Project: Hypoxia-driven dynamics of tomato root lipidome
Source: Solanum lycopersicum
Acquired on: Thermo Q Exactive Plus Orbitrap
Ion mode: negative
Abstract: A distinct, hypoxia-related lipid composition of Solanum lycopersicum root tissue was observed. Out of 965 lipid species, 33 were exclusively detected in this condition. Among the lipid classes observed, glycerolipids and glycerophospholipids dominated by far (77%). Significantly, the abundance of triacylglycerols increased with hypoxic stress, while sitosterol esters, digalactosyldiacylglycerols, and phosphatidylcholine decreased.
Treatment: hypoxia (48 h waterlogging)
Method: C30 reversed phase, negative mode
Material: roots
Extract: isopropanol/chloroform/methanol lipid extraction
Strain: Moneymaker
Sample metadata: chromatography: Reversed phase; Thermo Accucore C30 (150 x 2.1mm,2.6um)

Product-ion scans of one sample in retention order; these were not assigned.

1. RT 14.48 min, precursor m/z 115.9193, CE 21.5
99.9242 10
115.9193 100

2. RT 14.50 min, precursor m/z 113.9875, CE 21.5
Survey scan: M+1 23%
57.0328 3
68.9942 100
69.9975 78
70.8939 5
70.8983 12
83.1097 3
97.9299 3
113.9875 16

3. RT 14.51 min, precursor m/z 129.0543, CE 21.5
65.6141 7
69.8762 100
78.7075 10
80.7328 7
85.0278 9
96.2094 8
97.2665 9
118.6673 7
122.6680 9
129.0541 10

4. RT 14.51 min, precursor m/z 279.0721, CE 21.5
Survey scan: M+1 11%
74.0824 34
107.8923 36
129.0180 100
197.2133 38

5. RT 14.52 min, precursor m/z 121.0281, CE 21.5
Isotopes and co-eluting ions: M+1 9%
55.4500 2
56.5757 2
71.1863 4
71.1903 7
74.2629 2
95.0465 2
99.5073 2
121.0281 100

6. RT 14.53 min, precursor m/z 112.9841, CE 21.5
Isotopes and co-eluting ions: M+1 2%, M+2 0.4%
68.9942 100
112.9842 10

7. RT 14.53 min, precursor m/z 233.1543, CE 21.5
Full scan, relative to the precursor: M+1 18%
62.4667 1
71.1906 6
127.3420 2
233.1543 100

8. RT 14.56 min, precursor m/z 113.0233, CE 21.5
68.9942 100
69.0505 3
69.0547 2

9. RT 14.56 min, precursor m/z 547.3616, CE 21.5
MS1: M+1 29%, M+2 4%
68.9543 51
68.9585 27
68.9943 14
86.9149 3
102.9214 2
112.9841 100
133.1548 3
133.9735 2
346.2835 3
372.8700 3

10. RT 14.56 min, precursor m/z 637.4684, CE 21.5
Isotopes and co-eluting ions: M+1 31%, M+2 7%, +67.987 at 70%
284.9973 32
459.3833 100
473.4387 36
478.5529 34
502.8342 35
519.4409 92
543.4164 34
548.4062 60
573.4532 42
591.4645 43

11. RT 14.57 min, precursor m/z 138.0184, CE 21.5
51.8940 6
67.9226 8
70.9217 36
70.9247 13
100.0157 6
108.0199 6
116.0267 6
138.0184 100

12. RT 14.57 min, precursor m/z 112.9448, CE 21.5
59.0487 1
68.9942 100
70.0691 2

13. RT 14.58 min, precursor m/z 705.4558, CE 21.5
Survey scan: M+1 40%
68.9942 14
84.0594 3
96.9469 3
97.9028 3
112.9841 100
286.6832 3
348.8274 3
350.8763 3
424.2124 3

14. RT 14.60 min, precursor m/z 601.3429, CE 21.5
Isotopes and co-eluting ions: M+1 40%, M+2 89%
50.8561 3
62.8198 5
62.9562 3
71.1919 16
87.7317 4
155.4516 3
452.0839 4
565.3666 100

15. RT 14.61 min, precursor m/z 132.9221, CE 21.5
100.9320 8
115.9193 100
116.9194 4
122.0145 2
132.9221 19

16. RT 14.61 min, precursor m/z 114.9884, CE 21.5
68.9942 100
71.0059 9
97.9299 9
99.9241 76

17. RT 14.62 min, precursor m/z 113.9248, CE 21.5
68.9942 100
69.9081 3
69.9976 93
73.8865 3
113.9248 43

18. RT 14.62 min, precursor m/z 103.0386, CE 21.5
57.0331 100
59.0487 20
86.9843 14
100.9243 23
103.0384 45

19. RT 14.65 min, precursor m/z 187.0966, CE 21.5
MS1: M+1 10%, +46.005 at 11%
125.0957 40
142.8970 4
143.8978 6
158.8916 10
159.8928 9
187.0967 100

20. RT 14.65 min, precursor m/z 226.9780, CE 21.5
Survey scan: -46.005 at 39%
50.5071 5
68.9941 8
71.1899 26
94.1631 5
112.9841 100
163.4244 5
193.4416 5
197.6557 5

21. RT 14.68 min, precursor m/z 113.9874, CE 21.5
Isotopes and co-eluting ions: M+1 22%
50.9566 3
68.9942 100
69.9975 91
70.8983 16
97.9298 3
113.9876 17

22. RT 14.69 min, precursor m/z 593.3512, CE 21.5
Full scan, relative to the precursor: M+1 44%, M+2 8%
100.9322 20
115.9191 35
116.9772 7
158.9742 100
165.9037 7
288.1573 6
319.2322 7
480.2541 6

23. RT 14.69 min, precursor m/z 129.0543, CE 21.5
68.0968 51
85.0283 94
97.9001 54
129.0547 100

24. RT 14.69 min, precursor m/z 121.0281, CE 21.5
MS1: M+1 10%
53.7962 2
64.1887 3
66.2302 2
68.7069 2
71.1897 10
116.4595 2
121.0280 100

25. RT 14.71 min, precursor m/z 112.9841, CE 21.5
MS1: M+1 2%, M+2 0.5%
68.9942 100
112.9841 10

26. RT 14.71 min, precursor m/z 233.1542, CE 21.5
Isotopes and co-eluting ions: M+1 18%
83.0489 2
96.9781 2
219.0309 2
233.1543 100

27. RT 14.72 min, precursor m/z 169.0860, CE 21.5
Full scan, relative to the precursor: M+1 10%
52.4234 5
71.0484 6
85.6323 5
95.1597 5
97.2656 18
125.0958 100
125.3641 6
169.0858 22

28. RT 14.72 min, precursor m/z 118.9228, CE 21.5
100.9244 8
118.9229 100

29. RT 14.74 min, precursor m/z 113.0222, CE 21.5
59.0486 1
68.9942 100

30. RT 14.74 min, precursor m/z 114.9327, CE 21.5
59.0124 9
68.9942 100
81.9487 9
99.9243 59
107.0817 8
110.8756 8
114.9325 95
